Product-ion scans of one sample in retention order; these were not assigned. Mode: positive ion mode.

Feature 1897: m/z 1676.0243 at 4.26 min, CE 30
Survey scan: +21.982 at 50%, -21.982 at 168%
strong (>30%): 286.9906 817.4950 818.5001 903.4976 904.5067
medium (5-30%): 71.8528 144.9825 177.2212 287.9926 304.2075 395.4566 463.2169 762.2802 1615.5159
weak (<5%): 110.9877 171.6079 251.0749

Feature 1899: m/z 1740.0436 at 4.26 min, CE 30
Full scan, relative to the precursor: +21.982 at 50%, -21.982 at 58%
strong (>30%): 283.0190 881.5144 882.5167
medium (5-30%): 284.0227 304.1992 313.2739 621.4866 622.4883
weak (<5%): 71.0857 81.0698 91.0543 95.0857 203.0526 265.0093 286.9919 415.2267 599.5001 600.5061

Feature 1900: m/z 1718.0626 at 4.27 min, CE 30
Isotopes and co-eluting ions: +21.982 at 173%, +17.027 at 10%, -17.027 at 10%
strong (>30%): 313.2736 599.5036 600.5068
medium (5-30%): 71.0855 81.0699 91.0543 93.0702 95.0856 105.0700 109.1010 119.0854 304.2117 314.2773
weak (<5%): 79.0544 85.1011 117.0698 131.0855 203.1801

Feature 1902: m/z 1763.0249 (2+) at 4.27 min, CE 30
strong (>30%): 286.9901 903.4971 904.5010
medium (5-30%): 283.0190 304.2128 305.0010 881.5070
weak (<5%): 100.3848 268.9796 286.9619 287.9939 294.4952 485.2042 599.5007 621.4853 705.8137 713.8047 1466.1622

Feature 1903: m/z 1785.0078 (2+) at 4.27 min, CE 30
strong (>30%): 286.9903
medium (5-30%): 304.1979 903.4956 904.4986 1785.0067
weak (<5%): 265.1542 268.9791 287.0266 287.9930 304.9997 485.2013 519.7014 572.9673 891.7424 903.3199 1062.3779 1168.5247 3146.8950

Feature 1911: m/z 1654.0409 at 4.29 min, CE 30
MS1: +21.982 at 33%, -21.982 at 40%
strong (>30%): 283.0187 304.2294 457.2322 459.2441 795.5078 881.5036
medium (5-30%): 90.7639 109.1001 147.1245 194.8122 197.5899 299.6933 337.2719 461.7798 690.7781 710.7819 1228.9268

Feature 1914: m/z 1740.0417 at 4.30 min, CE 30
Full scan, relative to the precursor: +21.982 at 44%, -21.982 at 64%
strong (>30%): 283.0190 881.5156
medium (5-30%): 304.2078 313.2731 599.4998 621.4860
weak (<5%): 71.0855 91.0538 95.0853 97.9421 106.0741 119.0855 133.1008 203.0540 265.0074 283.0482 415.2202 838.6022

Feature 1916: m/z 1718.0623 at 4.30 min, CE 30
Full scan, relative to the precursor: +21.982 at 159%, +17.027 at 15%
strong (>30%): 313.2739 599.5042 600.5068
medium (5-30%): 71.0855 81.0698 85.1012 91.0541 95.0855 105.0698 119.0858 133.1011 203.1803 304.1948 314.2766
weak (<5%): 79.0543 93.0700 283.0182 286.9922

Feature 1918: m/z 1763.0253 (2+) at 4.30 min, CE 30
strong (>30%): 286.9903 903.4962 904.5013
medium (5-30%): 283.0184 287.9926 304.1881 304.2301
weak (<5%): 76.8800 109.1952 159.6239 172.4337 713.7969 881.5054 903.3268 1387.0062 1685.8662 2079.2485 3087.6729

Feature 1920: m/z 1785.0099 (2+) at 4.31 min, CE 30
strong (>30%): 286.9905
medium (5-30%): 304.2225 903.4784 904.4966 2493.2708 2762.3027
weak (<5%): 95.6613 102.0898 521.0717 909.5021 1225.5099

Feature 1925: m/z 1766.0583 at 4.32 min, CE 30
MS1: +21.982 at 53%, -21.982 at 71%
strong (>30%): 283.0192 881.5151 907.5295
medium (5-30%): 286.9901 304.2227 621.4835 647.5020 713.8066
weak (<5%): 74.5904 203.0530 464.9752 516.2581 625.5185 758.8147 880.4963 929.5127 930.5146 1705.2876

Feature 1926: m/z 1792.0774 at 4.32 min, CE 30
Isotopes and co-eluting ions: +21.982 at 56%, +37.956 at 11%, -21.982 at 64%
strong (>30%): 283.0188 907.5312 908.5312
medium (5-30%): 284.0234 304.2196 647.5019 648.5045
weak (<5%): 81.0697 91.0544 95.0854 203.0525 265.0077 282.9831 286.9904 339.2885 463.2178 625.5182 626.5184

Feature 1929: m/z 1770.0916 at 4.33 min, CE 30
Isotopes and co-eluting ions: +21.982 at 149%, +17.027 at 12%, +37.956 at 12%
strong (>30%): 339.2894 625.5185
medium (5-30%): 79.0540 81.0699 83.0854 91.0544 93.0698 95.0853 105.0697 119.0853 304.2009
weak (<5%): 97.1014 109.1008 117.0698 121.1007 133.1009 135.1166 203.1790

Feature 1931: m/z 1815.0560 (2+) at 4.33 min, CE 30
strong (>30%): 286.9903 929.5121 930.5160
medium (5-30%): 283.0191 304.2144 305.0002 713.8902 907.5303
weak (<5%): 103.2755 103.3867 268.9794 287.9929 463.2167 485.2062 625.5199 908.5344 1429.7390 2646.6624

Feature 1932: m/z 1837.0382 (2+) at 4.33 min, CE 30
strong (>30%): 286.9901 929.5148
medium (5-30%): 287.9935 304.1961 930.5137 1837.0421
weak (<5%): 116.5954 118.9490 287.6555 710.7836 728.3821 1100.3331 1832.9442 2155.4167 2536.1536 2537.2546 3403.2593

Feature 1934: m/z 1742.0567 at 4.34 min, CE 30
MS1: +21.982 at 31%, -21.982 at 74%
strong (>30%): 283.0189 907.5282
medium (5-30%): 304.2094 647.5024 857.5117
weak (<5%): 95.0857 113.4222 164.2146 265.0081 575.5009 1248.8619 1735.3815

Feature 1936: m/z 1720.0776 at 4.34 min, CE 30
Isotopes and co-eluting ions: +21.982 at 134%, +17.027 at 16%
strong (>30%): 339.2899 575.5031 576.5063 625.5186 626.5197
medium (5-30%): 81.0699 83.0852 89.3877 91.0543 93.0697 95.0855 97.1216 149.1321 155.3259 158.2193 244.2290 304.2202 355.8865

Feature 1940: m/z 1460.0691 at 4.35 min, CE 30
strong (>30%): 184.0734
medium (5-30%): 86.0963 304.2021 730.5372
weak (<5%): 88.0730 124.9996 654.0010 739.3029 1460.0603

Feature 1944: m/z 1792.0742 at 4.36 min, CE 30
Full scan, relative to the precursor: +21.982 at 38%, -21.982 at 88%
strong (>30%): 283.0191 907.5309 908.5340
medium (5-30%): 265.0078 284.0224 304.2235 647.5021 648.4990
weak (<5%): 81.0700 95.0855 100.9441 105.0697 128.9829 203.0525 339.2881 625.5177 626.5220 712.2243

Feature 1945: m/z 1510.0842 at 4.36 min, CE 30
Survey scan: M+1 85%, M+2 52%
strong (>30%): 184.0735
medium (5-30%): 304.2149 780.5506
weak (<5%): 86.0968 92.7589 115.0151 117.3275 128.1797 200.1429 285.4945 730.5350 818.4786

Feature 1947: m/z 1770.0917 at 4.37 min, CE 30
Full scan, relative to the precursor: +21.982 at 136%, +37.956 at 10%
strong (>30%): 339.2900 625.5190 626.5225
medium (5-30%): 79.0544 81.0700 83.0856 91.0544 93.0698 95.0857 105.0699 107.0858 109.1013 119.0856 121.1012 135.1168 203.1809 304.2003 340.2930

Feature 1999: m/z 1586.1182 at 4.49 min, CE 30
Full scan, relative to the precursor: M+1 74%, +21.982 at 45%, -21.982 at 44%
strong (>30%): 184.0734
medium (5-30%): 86.0962 124.9998 146.9818 304.2056 778.5401 780.5547
weak (<5%): 107.4216 194.7652 291.2858 312.0806 539.8028 663.5266 792.5374 806.5588 974.3318

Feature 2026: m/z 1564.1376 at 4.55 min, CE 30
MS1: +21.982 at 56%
strong (>30%): 184.0734
medium (5-30%): 86.0966 124.9997 782.5680
weak (<5%): 71.0726 71.9664 98.9843 101.5766 304.1907 722.7239 919.9832 1093.2167

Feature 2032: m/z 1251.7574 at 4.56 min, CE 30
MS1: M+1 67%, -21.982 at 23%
strong (>30%): 886.6241 1251.7537
medium (5-30%): 304.2031 724.5711 1048.6736
weak (<5%): 139.0790 139.0894 226.0693 248.1189 329.4060 347.0996 388.1237 681.2307 710.7140 888.3181 998.1880 1040.5133 1079.2325

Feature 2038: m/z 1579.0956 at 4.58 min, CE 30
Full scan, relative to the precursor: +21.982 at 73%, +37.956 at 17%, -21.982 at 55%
strong (>30%): 146.9818 621.4853 804.5507
medium (5-30%): 86.0965 304.2205 599.5061 745.4774
weak (<5%): 100.6490 111.8374 248.4762 250.2742 257.4592 474.6844 525.6372 650.3295 710.7480 1511.5848

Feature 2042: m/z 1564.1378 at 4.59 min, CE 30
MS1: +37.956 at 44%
strong (>30%): 184.0735
medium (5-30%): 86.0965 124.9998 782.5685 783.5726
weak (<5%): 104.1071 185.0767 198.0881 304.2167 542.4893 666.4792 712.2139 725.5535

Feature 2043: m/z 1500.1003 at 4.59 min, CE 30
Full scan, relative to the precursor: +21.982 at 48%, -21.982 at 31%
strong (>30%): 542.4899 666.4835 725.5554
medium (5-30%): 86.0964 146.9818 184.0731 304.2203
weak (<5%): 71.0728 74.0510 80.6145 80.6192 108.3157 122.7367 132.6395 180.1091 261.1508 356.2105

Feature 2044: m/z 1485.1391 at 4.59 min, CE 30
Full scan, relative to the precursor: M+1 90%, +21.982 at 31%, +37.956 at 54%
strong (>30%): 184.0734
medium (5-30%): 86.0965 703.5771 782.5700
weak (<5%): 104.1069 124.9998 304.2134 965.6305 1485.1367

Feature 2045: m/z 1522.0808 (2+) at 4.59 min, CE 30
strong (>30%): 542.4899 666.4824 725.5567 1522.0714
medium (5-30%): 86.0963 146.9816 184.0731 304.2271 819.5161
weak (<5%): 104.1211 211.3927 221.9627 236.9090 375.6158 426.4293 469.2291 1295.4531 2453.2361

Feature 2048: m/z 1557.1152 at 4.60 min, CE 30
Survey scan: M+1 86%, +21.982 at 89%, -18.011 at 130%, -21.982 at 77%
strong (>30%): 184.0737 304.2241 542.4943 725.5524
medium (5-30%): 86.0964 175.3863 240.4890 270.2567 427.5016 599.2651 666.4884 1362.0437

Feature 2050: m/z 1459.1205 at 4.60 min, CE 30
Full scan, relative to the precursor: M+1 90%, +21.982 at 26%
strong (>30%): 184.0734
medium (5-30%): 86.0965 703.5753 756.5533
weak (<5%): 104.1071 124.9999 542.4898 939.6205 1459.1250

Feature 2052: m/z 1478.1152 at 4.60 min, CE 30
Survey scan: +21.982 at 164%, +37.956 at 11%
strong (>30%): 184.0734
medium (5-30%): 304.2080 703.5715
weak (<5%): 86.0966 90.0678 100.0358 114.0537 114.0630 151.1167 156.0454 180.1353 542.4938 725.5519 1017.1783

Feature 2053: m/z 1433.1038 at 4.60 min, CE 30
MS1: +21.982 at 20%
strong (>30%): 184.0735
medium (5-30%): 86.0965 124.9999 730.5378
weak (<5%): 71.0730 104.1071 198.0897 304.2269 703.5731 913.6034 1433.1040

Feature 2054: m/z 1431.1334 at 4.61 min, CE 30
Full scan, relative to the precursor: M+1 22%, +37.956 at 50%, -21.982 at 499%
strong (>30%): 86.0964 146.9819 542.4887 543.4938 544.5015 667.4868 668.4903 725.5588 726.5600 727.5599 728.5687
medium (5-30%): 184.0734 304.2271 545.5009 666.4768 669.4897 711.9736 1367.9839

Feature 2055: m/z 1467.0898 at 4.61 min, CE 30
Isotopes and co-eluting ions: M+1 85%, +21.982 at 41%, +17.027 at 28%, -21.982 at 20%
strong (>30%): 184.0735
medium (5-30%): 86.0965 703.5767
weak (<5%): 104.1066 124.9999 304.2044 542.4929 725.5520

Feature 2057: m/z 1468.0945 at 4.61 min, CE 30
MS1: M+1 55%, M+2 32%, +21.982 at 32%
strong (>30%): 184.0734
medium (5-30%): 86.0962 185.0764 703.5751 704.5766 725.5515
weak (<5%): 124.9997 140.1071 146.9808 304.1940 350.1487 357.3412 542.4885 553.2916 666.4840 712.5810

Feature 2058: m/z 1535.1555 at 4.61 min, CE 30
strong (>30%): 184.0735
medium (5-30%): 86.0965 124.9999 832.5874
weak (<5%): 104.1069 304.2004 703.5692

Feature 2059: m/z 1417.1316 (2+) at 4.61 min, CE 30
strong (>30%): 184.0735
medium (5-30%): 86.0965 304.2195 542.4915 666.4826 703.5815 725.5598 726.5606
weak (<5%): 104.1068 124.9995 146.9820 185.0764 198.0890 543.4934 667.4821 704.5740 1428.0903 1429.1052

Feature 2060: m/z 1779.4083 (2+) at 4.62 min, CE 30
strong (>30%): 542.4908 543.4933 666.4836 667.4868 725.5576 726.5600
medium (5-30%): 86.0964 146.9817 198.0885 1428.1261 1429.1232 1430.1227
weak (<5%): 74.0503 80.6138 304.2263 668.4864 727.5562 2131.6726

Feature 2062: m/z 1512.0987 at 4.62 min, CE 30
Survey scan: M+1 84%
strong (>30%): 184.0735
medium (5-30%): 86.0966 756.5555
weak (<5%): 124.9995 175.1937 182.6400 304.1921 304.2321 369.5343 404.5335 455.4754 542.4901 582.8188 713.8810 782.5835 919.4844 933.4332 1129.2167

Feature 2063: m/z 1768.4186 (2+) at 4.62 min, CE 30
strong (>30%): 184.0735
medium (5-30%): 86.0965 542.4902 666.4849 703.5721 725.5571 1406.1477 1407.1598 1428.1176
weak (<5%): 104.1066 124.9998 146.9817 198.0897 304.2051 543.4945 704.5850 726.5560 1429.1089

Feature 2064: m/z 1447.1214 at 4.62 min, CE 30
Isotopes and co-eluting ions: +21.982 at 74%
strong (>30%): 184.0734
medium (5-30%): 86.0965 124.9996 304.2121 703.5726 744.5527
weak (<5%): 104.1068 1203.5122

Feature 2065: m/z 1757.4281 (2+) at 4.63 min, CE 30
strong (>30%): 184.0734
medium (5-30%): 86.0964 703.5728 1406.1335 1407.1536
weak (<5%): 125.0001 185.0771 304.2216 704.5775

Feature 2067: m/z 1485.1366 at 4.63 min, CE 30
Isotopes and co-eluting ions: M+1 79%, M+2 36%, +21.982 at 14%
strong (>30%): 184.0735
medium (5-30%): 86.0965 703.5751 782.5707
weak (<5%): 71.0731 98.9843 104.1070 124.9998 304.2032 965.6340 1485.1202

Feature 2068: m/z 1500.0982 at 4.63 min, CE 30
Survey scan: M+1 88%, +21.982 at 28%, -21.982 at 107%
strong (>30%): 184.0735 542.4926 666.4843 725.5587
medium (5-30%): 86.0964 146.9818 304.2024 727.0050
weak (<5%): 184.9599 304.2385 312.7748 334.7409 341.9247 413.6141 426.1014 514.0553 559.2336 1098.2987

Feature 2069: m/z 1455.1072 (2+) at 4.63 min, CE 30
strong (>30%): 86.0966 184.0732 542.4912 666.4839 725.5569 726.5584
medium (5-30%): 146.9819 198.0891 304.2212 543.4944 569.4495 595.4704 667.4840 752.5219 778.5319 1428.1349 1455.1022 1481.0906

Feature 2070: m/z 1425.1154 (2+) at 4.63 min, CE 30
strong (>30%): 86.0965 104.1068 184.0735 502.4974 722.5482 1074.3391
medium (5-30%): 198.0890 280.2631 304.1967 462.7951 520.5080 682.4421 693.0060 723.0496 865.5140 866.5222 1073.8405 1425.1129

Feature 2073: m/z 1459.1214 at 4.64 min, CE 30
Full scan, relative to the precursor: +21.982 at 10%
strong (>30%): 184.0733
medium (5-30%): 86.0965 124.9999 756.5544
weak (<5%): 71.0730 98.9841 104.1071 703.5752 1459.1255

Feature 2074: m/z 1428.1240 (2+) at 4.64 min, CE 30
strong (>30%): 542.4905 666.4829 725.5569
medium (5-30%): 86.0965 146.9818 1428.1228
weak (<5%): 71.0730 74.0498 74.0551 80.6132 80.6193 198.0887 304.2119 502.4967 520.5095 543.4943 667.4874 726.5585

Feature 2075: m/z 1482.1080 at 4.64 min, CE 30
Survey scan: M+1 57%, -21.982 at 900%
strong (>30%): 86.0965 146.9817 184.0733 542.4915 543.4921 666.4854 667.4849 725.5566 726.5607 778.5358 779.5351 1482.1021
medium (5-30%): 198.0886 304.2106 595.4673 596.4739 719.4592 720.4625

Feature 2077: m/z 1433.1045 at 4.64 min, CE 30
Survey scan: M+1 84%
strong (>30%): 184.0734
medium (5-30%): 86.0965 703.5738 730.5378
weak (<5%): 71.0729 104.1070 124.9999 198.0890 304.1975 913.6012 1433.0914

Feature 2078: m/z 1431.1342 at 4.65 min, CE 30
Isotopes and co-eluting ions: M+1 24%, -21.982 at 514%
strong (>30%): 86.0964 146.9819 542.4925 543.4951 544.4981 667.4867 668.4903 725.5544 726.5596 727.5621 728.5702
medium (5-30%): 184.0736 304.2083 545.5020 666.4811 669.4923 1431.1171
weak (<5%): 198.0896

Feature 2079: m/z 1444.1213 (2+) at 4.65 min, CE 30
strong (>30%): 86.0964 184.0734 741.5297
medium (5-30%): 80.4194 104.1068 111.1166 194.1574 194.7547 304.1960 315.5927 500.3158 542.4886 543.4805 666.4841 682.4601 725.5540 973.6231 1444.1017

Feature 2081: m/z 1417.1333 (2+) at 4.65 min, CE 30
strong (>30%): 184.0735
medium (5-30%): 86.0964 104.1070 304.2027 542.4907 666.4833 703.5739 725.5573 726.5586 1429.1086
weak (<5%): 71.0730 125.0002 185.0777 198.0889 667.4835 713.8263 1066.3477 1428.1207

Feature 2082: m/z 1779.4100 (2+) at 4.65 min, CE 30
strong (>30%): 542.4916 543.4949 666.4830 667.4876 725.5573 726.5622 1428.1201
medium (5-30%): 86.0965 146.9820 198.0890 304.2276 1429.1266 1430.1141
weak (<5%): 80.6145 304.1873 668.4867 726.4417 727.5490

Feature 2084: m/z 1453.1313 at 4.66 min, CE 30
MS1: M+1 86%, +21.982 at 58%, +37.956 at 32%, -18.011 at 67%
strong (>30%): 184.0736
medium (5-30%): 86.0965 304.2065 703.5699 750.5572
weak (<5%): 104.1067 124.9998 523.2023 712.3771 725.5568 933.6165 1283.5508 1453.1243

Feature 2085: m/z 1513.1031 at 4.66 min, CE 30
strong (>30%): 184.0734
medium (5-30%): 86.0967 185.0770 304.2226 542.4913 666.4818 725.5514 726.5629 756.5502 757.5543 1513.0945
weak (<5%): 113.8702 125.0005 155.1499 242.8961 487.1186 712.0246 1458.5944

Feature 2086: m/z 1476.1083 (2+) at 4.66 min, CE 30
strong (>30%): 86.0965 146.9823 304.2238 542.4904 543.4918 666.4866 667.4874 725.5500 726.5620
medium (5-30%): 121.7161 123.9121 147.9008 151.3408 184.0740 460.9227 773.5377 1476.0940 2276.4297

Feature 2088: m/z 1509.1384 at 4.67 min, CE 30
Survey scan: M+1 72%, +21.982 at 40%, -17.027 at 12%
strong (>30%): 184.0735
medium (5-30%): 86.0965 125.0000 304.2251 542.4894 666.4819 725.5604 726.5557 806.5643
weak (<5%): 85.4233 146.9817 184.0459 304.1855 543.4967 667.4800 703.5654 712.5055 727.5516

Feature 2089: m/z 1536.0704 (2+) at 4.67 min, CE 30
strong (>30%): 184.0734 542.4887 666.4830 725.5564
medium (5-30%): 86.0966 146.9813 304.2208 712.5194
weak (<5%): 86.0034 94.4403 96.4846 99.9335 111.6794 179.0060 190.0214 342.1194 614.0228 1171.9967

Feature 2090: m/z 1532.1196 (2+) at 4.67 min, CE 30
strong (>30%): 86.0962 184.0739 304.1942 542.4932 666.4888 667.4858 725.5522
medium (5-30%): 77.7657 146.9814 543.4959 726.5604 836.2805 850.9412 1228.0044 1463.3254 1532.0967

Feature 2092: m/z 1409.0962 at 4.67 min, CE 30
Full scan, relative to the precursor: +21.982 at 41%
strong (>30%): 184.0735
medium (5-30%): 86.0965 706.5407
weak (<5%): 104.1071 124.9999 185.0769 304.1988 703.5777 1409.1029

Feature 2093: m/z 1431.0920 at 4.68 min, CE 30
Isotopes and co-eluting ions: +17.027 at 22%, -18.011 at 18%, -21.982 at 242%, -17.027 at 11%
strong (>30%): 86.0964 146.9817 542.4911 666.4841 725.5566 728.5217
medium (5-30%): 304.2056 543.4924 544.4971 545.4522 669.4441 726.5546 727.5524
weak (<5%): 198.0877 502.4954 667.4826 712.0979 956.6199

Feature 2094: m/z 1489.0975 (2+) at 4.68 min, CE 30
strong (>30%): 184.0734
medium (5-30%): 86.0964 304.2013 542.4899 666.4816 725.5555 1489.0791
weak (<5%): 118.2849 124.9997 126.5836 146.9821 185.0771 246.9764 304.2372 347.9421 706.5448 782.5595 783.5626

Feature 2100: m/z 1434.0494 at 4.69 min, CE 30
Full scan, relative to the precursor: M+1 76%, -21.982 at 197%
strong (>30%): 146.9818 728.5192
medium (5-30%): 86.0964 304.2107 523.4694 545.4548 669.4446 1434.0605
weak (<5%): 80.9435 81.0699 95.0856 184.0737 198.0878 500.3136 547.6147 710.7468 1181.4381 1328.5199

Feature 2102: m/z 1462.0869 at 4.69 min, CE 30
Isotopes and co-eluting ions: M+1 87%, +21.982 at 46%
strong (>30%): 184.0733
medium (5-30%): 86.0965 124.9998 706.5363 756.5534 1462.0829
weak (<5%): 146.9816 304.2231 340.7984 710.7384

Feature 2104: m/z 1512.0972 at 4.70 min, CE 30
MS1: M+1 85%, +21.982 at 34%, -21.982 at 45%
strong (>30%): 184.0734
medium (5-30%): 86.0965 125.0000 706.5390 806.5679 1512.1028
weak (<5%): 71.0731 104.1072 146.9820 198.0896 304.2102 365.4832 543.3546 728.5211 729.5155

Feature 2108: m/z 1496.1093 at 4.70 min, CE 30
strong (>30%): 184.0735
medium (5-30%): 86.0966 304.1978 706.5352 790.5684
weak (<5%): 71.0729 124.9999 133.0493 146.9815 182.1689 209.1759 304.2362 838.1028

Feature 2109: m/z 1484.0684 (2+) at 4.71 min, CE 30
strong (>30%): 86.0965 146.9819 184.0735 304.1897 304.2302 728.5189 778.5381 1484.0546
medium (5-30%): 105.6290 168.1442 220.9410 487.7857 545.4523 595.4686 710.7812 850.0591 1119.2954 1181.0149

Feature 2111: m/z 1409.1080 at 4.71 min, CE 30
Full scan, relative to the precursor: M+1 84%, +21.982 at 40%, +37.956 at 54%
strong (>30%): 184.0734
medium (5-30%): 86.0963 703.5749 706.5396 1409.0914
weak (<5%): 124.9999 304.2167 889.6030

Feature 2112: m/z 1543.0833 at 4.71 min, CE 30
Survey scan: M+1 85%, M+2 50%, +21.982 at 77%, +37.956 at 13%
strong (>30%): 184.0733
medium (5-30%): 72.1112 73.1022 80.6103 86.0965 96.6253 103.1131 146.9813 304.2207 305.0143 338.2661 407.0812 631.2112 689.5913 706.5385 712.7795 739.4982 1032.4611

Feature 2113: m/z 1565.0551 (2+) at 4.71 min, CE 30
strong (>30%): 146.9817 184.0736 728.5217
medium (5-30%): 71.1098 86.0963 105.8859 110.2893 146.6270 180.9148 304.1991 304.2321 340.6584 523.4720 545.4518 669.4423 702.9887 710.8445 1779.6017

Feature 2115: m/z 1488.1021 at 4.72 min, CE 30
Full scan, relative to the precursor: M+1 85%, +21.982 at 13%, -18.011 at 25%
strong (>30%): 184.0733
medium (5-30%): 86.0964 125.0000 706.5371 782.5695
weak (<5%): 71.0731 104.1069 304.2202 1488.0825

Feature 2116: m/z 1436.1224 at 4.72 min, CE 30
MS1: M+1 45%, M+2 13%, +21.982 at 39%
strong (>30%): 184.0734
medium (5-30%): 86.0965 124.9998 146.9820 185.0765 706.5374
weak (<5%): 71.0731 104.1067 198.0882 304.1956 546.4554 707.5401 728.5162 729.5257 730.5300 1436.1021

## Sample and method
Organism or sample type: Homo sapiens
MS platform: Thermo Q Exactive HF hybrid Orbitrap
Method: reversed phase C18, positive mode
Material: iPSC-derived cardiomyocytes
Mass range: highmz
Time: 12 days
Genotype: wild type
Treatment: fatty acid supplementation
Title: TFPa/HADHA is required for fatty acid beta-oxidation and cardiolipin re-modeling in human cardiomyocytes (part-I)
